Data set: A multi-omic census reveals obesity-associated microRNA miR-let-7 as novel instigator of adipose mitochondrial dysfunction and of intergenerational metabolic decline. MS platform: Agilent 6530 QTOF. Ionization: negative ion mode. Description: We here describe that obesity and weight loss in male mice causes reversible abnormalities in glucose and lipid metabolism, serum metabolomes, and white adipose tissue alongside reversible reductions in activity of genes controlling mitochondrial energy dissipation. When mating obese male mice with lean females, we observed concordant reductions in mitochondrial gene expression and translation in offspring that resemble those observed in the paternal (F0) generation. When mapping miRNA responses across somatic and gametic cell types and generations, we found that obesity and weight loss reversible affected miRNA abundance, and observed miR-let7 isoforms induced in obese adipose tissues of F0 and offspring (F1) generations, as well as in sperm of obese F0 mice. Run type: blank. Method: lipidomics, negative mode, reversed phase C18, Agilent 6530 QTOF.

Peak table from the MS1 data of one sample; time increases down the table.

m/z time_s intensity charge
447.035 382 1.0e3 -
160.063 382 9.7e2 -
129.058 382 9.3e2 -
179.060 382 1.3e3 -
340.128 382 1.1e3 -
337.229 382 1.1e3 -
234.979 382 1.1e3 -
481.428 383 1.3e3 -
159.081 383 1.6e3 -
96.971 383 1.3e3 -
463.376 383 1.0e3 -
552.037 383 9.5e2 -
710.025 383 9.2e2 -
221.003 384 1.3e3 -
253.036 384 1.1e3 -
455.109 384 1.1e3 -
171.103 384 1.4e3 -
241.221 385 1.3e3 -
203.033 385 1.1e3 -
546.460 386 1.3e3 -
335.036 386 1.2e3 -
482.155 386 1.1e3 -
297.249 386 9.9e2 -
221.007 386 1.2e3 -
531.004 386 1.2e3 -
447.031 386 1.1e3 -
662.999 386 1.0e3 -
531.442 387 1.1e3 -
283.040 387 1.6e3 -
202.036 387 1.0e3 -
626.572 387 9.6e2 1
118.972 387 9.3e2 -
269.249 388 1.5e3 -
417.323 388 9.9e2 -
378.102 388 9.7e2 -
431.176 388 9.4e2 -
219.011 388 1.1e3 -
340.131 389 1.1e3 -
401.137 389 1.0e3 -
181.074 390 1.3e3 -
253.038 390 1.2e3 -
855.621 390 9.3e2 1
526.991 390 9.1e2 -
417.319 390 9.2e2 -
160.063 390 9.1e2 -
297.244 391 1.0e3 -
227.205 391 1.4e3 -
563.461 391 1.1e3 -
397.230 391 1.0e3 -
382.016 392 1.2e3 -
269.251 392 1.1e3 -
455.105 392 1.0e3 -
221.004 393 1.4e3 -
203.105 393 9.4e2 -
321.012 393 9.4e2 -
203.030 393 1.2e3 -
171.102 394 1.3e3 -
269.091 394 1.3e3 -
297.085 394 9.2e2 -
403.124 394 1.2e3 -
240.983 394 1.2e3 -
449.005 395 1.7e3 -
202.038 395 9.3e2 -
155.003 395 1.5e3 -
397.228 396 1.2e3 -
155.028 396 9.7e2 -
203.034 396 1.3e3 -
335.038 397 1.5e3 -
531.444 398 1.2e3 -
146.976 398 1.2e3 -
227.202 399 1.2e3 -
269.250 399 1.2e3 -
337.226 399 1.0e3 -
339.207 399 9.1e2 -
457.004 400 1.6e3 -
440.997 400 1.2e3 -
160.065 400 9.1e2 -
321.007 401 1.3e3 -
337.233 402 1.2e3 -
365.038 402 9.1e2 -
701.023 402 1.1e3 -
202.039 402 1.1e3 -
234.979 402 9.9e2 -
526.988 402 9.5e2 -
608.994 402 9.2e2 -
155.007 403 1.6e3 -
311.174 403 1.1e3 -
219.008 403 1.1e3 -
552.037 404 1.0e3 -
403.123 404 1.0e3 -
297.250 405 1.0e3 -
487.308 405 9.4e2 -
482.154 405 1.2e3 -
159.081 406 1.5e3 -
523.013 406 9.6e2 -
378.103 406 9.2e2 -
667.609 407 1.0e3 -
285.185 407 1.7e3 -
179.061 407 1.4e3 -
157.125 407 1.1e3 -
867.007 407 9.3e2 -
423.146 408 1.3e3 -
240.980 408 1.3e3 -
311.169 408 9.8e2 -
283.037 409 1.7e3 -
666.605 409 1.6e3 -
202.042 409 1.0e3 -
477.393 409 1.3e3 -
234.982 409 9.5e2 -
447.034 410 1.2e3 -
382.022 410 9.5e2 -
337.232 410 1.2e3 -
873.022 411 1.1e3 -
238.999 411 1.0e3 -
288.023 411 1.0e3 -
160.062 411 9.3e2 -
415.309 411 1.6e3 -
475.212 411 9.7e2 -
288.029 412 1.2e3 -
401.141 412 1.2e3 -
340.127 412 9.5e2 -
365.037 413 1.0e3 -
159.113 413 9.4e2 -
319.233 413 1.0e3 -
203.105 413 9.8e2 -
98.944 414 1.2e3 -
280.982 414 1.2e3 -
417.323 414 9.1e2 -
253.035 414 1.3e3 -
203.031 414 1.2e3 -
134.050 414 9.9e2 -
353.204 415 1.5e3 -
221.004 415 1.4e3 -
695.545 415 1.0e3 -
283.036 415 1.6e3 -
444.987 415 1.3e3 -
474.405 415 1.2e3 -
403.009 415 1.2e3 -
227.206 415 1.0e3 -
305.219 416 1.7e3 -
352.217 416 1.0e3 -
233.033 416 1.7e3 -
223.144 416 1.6e3 -
489.283 416 1.5e3 -
485.011 416 1.1e3 -
307.031 416 1.0e3 -
157.088 416 9.2e2 -
241.218 417 1.0e3 -
253.033 417 1.3e3 -
311.172 417 1.2e3 -
282.255 418 1.6e3 -
449.001 418 1.5e3 -
180.979 418 1.1e3 -
269.247 418 1.4e3 -
321.006 418 1.3e3 -
269.090 418 1.3e3 -
335.038 420 1.3e3 -
195.090 420 1.4e3 -
157.126 420 1.0e3 -
159.081 421 1.6e3 -
382.015 421 1.4e3 -
240.100 421 1.1e3 -
403.014 421 1.1e3 -
160.065 422 9.7e2 -
297.083 422 9.7e2 -
744.999 423 9.7e2 -
695.006 423 1.1e3 -
455.105 423 1.0e3 -
417.043 423 1.0e3 -
397.232 423 1.0e3 -
382.135 423 1.0e3 -
417.038 424 1.3e3 -
234.979 424 1.2e3 -
155.032 424 1.1e3 -
160.061 425 9.7e2 -
487.308 425 9.1e2 -
223.145 425 1.7e3 -
337.233 425 1.4e3 -
531.003 425 1.2e3 -
605.007 425 1.0e3 -
382.014 425 1.0e3 -
269.249 426 1.4e3 -
716.597 426 1.2e3 -
301.014 426 1.1e3 -
482.150 426 1.1e3 -
552.041 426 9.2e2 -
655.607 426 1.0e3 -
157.087 426 9.4e2 -
806.996 426 9.4e2 -
794.613 427 1.5e3 -
409.407 427 1.5e3 -
295.230 427 9.6e2 -
269.094 428 1.3e3 -
797.041 429 1.1e3 -
449.005 429 1.4e3 -
203.033 429 1.4e3 -
397.228 429 1.1e3 -
958.977 429 1.0e3 -
98.947 429 9.5e2 -
417.041 430 1.0e3 -
611.313 431 1.2e3 -
409.313 431 1.2e3 -
221.002 431 1.6e3 -
710.628 431 9.9e2 1
367.363 432 1.1e3 -
159.113 432 1.0e3 -
225.015 432 1.5e3 -
526.989 432 9.4e2 -
297.253 432 9.2e2 -
241.222 432 9.1e2 -
417.325 432 9.1e2 -
155.032 433 9.2e2 -
352.217 433 9.1e2 -
983.008 434 1.4e3 -
423.142 435 1.2e3 -
181.075 435 1.1e3 -
157.127 435 9.6e2 -
311.174 435 9.4e2 -
195.089 435 1.3e3 -
337.236 436 1.3e3 -
423.148 436 1.1e3 -
827.003 436 9.1e2 -
159.081 436 1.6e3 -
417.041 436 1.4e3 -
253.036 436 1.3e3 -
478.990 437 9.6e2 -
180.976 437 1.0e3 -
146.975 437 1.0e3 -
212.103 437 9.7e2 -
340.128 438 1.6e3 -
195.085 438 1.6e3 -
297.088 438 1.3e3 -
301.010 438 1.2e3 -
240.984 438 1.2e3 -
362.986 439 1.5e3 -
225.012 439 1.7e3 -
181.074 439 1.4e3 -
284.271 439 1.2e3 -
195.997 439 1.1e3 -
253.032 439 9.5e2 -
403.124 440 1.2e3 -
441.003 440 1.4e3 -
121.034 440 1.4e3 -
605.006 440 1.0e3 -
367.361 440 1.0e3 -
403.010 441 1.2e3 -
401.140 441 1.1e3 -
307.027 442 1.1e3 -
731.014 442 9.1e2 -
401.135 442 1.0e3 -
654.603 443 1.3e3 -
297.087 443 1.0e3 -
449.000 444 1.7e3 -
171.101 444 1.3e3 -
142.119 445 9.9e2 -
602.982 445 9.7e2 -
337.227 445 9.1e2 -
203.031 445 1.3e3 -
118.973 445 1.2e3 -
737.594 445 1.1e3 -
423.136 445 1.0e3 -
403.120 446 1.1e3 -
284.273 446 1.1e3 -
255.012 446 1.0e3 -
447.027 446 9.6e2 -
305.219 447 1.7e3 -
159.079 447 1.6e3 -
269.248 447 1.3e3 -
983.000 447 1.3e3 -
239.000 447 9.6e2 -
382.017 447 1.5e3 -
321.011 447 1.3e3 -
337.232 447 1.2e3 -
751.009 447 1.2e3 -
375.182 447 1.0e3 -
159.115 447 9.8e2 -
808.630 448 1.1e3 -
195.998 448 1.1e3 -
151.002 448 1.6e3 -
321.004 448 1.3e3 -
397.230 448 9.7e2 -
611.317 449 9.9e2 -
520.967 449 9.7e2 -
367.006 449 9.3e2 -
234.980 449 1.2e3 -
778.617 450 1.2e3 1
180.979 450 1.1e3 -
142.119 450 1.1e3 -
146.973 450 1.0e3 -
365.034 450 1.1e3 -
301.008 450 1.1e3 -
182.994 450 9.7e2 -
455.107 450 9.5e2 -
240.987 450 9.2e2 -
444.987 451 1.3e3 -
297.248 451 1.2e3 -
654.595 451 9.1e2 -
505.002 451 1.3e3 -
269.091 451 1.2e3 -
1177.789 451 1.2e3 -
375.187 451 1.1e3 -
651.605 452 1.1e3 -
608.993 452 9.8e2 -
523.005 452 1.6e3 -
160.064 452 1.3e3 -
203.105 452 9.2e2 -
447.034 453 1.1e3 -
745.001 453 1.1e3 -
873.017 453 1.0e3 -
255.017 453 9.1e2 -
181.076 453 1.4e3 -
240.983 453 1.1e3 -
226.986 453 9.4e2 -
134.049 454 9.9e2 -
269.094 454 1.3e3 -
297.085 454 1.2e3 -
605.001 454 9.2e2 -
485.012 455 1.2e3 -
511.352 455 1.1e3 -
195.997 455 1.0e3 -
202.035 455 1.1e3 -
311.174 455 1.0e3 -
383.174 455 9.4e2 -
489.287 456 1.3e3 -
649.014 456 1.0e3 -
157.125 456 1.0e3 -
307.028 456 9.7e2 -
352.217 456 9.2e2 -
965.999 456 1.5e3 -
155.032 456 1.3e3 -
233.035 456 1.1e3 -
219.009 457 1.4e3 -
403.125 457 1.5e3 -
401.136 457 1.2e3 -
138.022 457 1.0e3 -
159.113 457 9.9e2 -
353.209 458 1.2e3 -
301.009 458 1.2e3 -
397.231 459 1.1e3 -
307.023 459 9.9e2 -
833.010 459 9.9e2 -
335.038 459 1.7e3 -
118.973 459 1.2e3 -
867.006 459 1.2e3 -
180.977 459 9.6e2 -
489.281 460 1.3e3 -
423.145 460 1.2e3 -
642.999 460 9.1e2 -
297.090 460 1.1e3 -
806.989 460 9.8e2 -
340.128 461 1.3e3 -
288.023 461 1.1e3 -
455.107 461 1.1e3 -
159.116 461 1.1e3 -
826.995 461 1.0e3 -
389.026 461 9.6e2 -
634.040 461 9.5e2 -
171.103 462 1.2e3 -
219.014 462 1.2e3 -
796.626 462 9.4e2 -
362.985 463 1.6e3 -
221.004 463 1.5e3 -
417.038 463 1.3e3 -
102.935 463 9.3e2 -
403.008 464 1.7e3 -
531.002 464 1.4e3 -
823.646 464 9.4e2 -
297.247 464 1.3e3 -
240.980 464 1.2e3 -
716.039 464 1.0e3 -
203.106 465 1.2e3 -
403.123 465 1.1e3 -
142.119 465 9.5e2 -
822.645 466 1.7e3 -
744.629 466 1.5e3 -
567.014 466 1.2e3 -
873.025 466 1.2e3 -
499.037 466 1.0e3 -
511.356 466 1.0e3 -
353.208 466 1.7e3 -
718.613 466 1.5e3 -
746.634 466 9.8e2 -
284.990 466 9.7e2 -
745.631 467 1.3e3 -
240.098 467 1.1e3 -
227.204 468 1.3e3 -
352.216 468 1.0e3 -
134.050 468 1.3e3 -
307.032 468 1.1e3 -
365.033 468 1.0e3 -
520.911 468 1.0e3 -
417.325 468 9.6e2 -
792.863 468 9.4e2 -
367.361 469 1.5e3 -
284.271 469 1.2e3 -
337.237 469 1.7e3 -
397.229 469 1.3e3 -
523.008 469 1.2e3 -
241.220 470 1.2e3 -
712.648 470 1.7e3 1
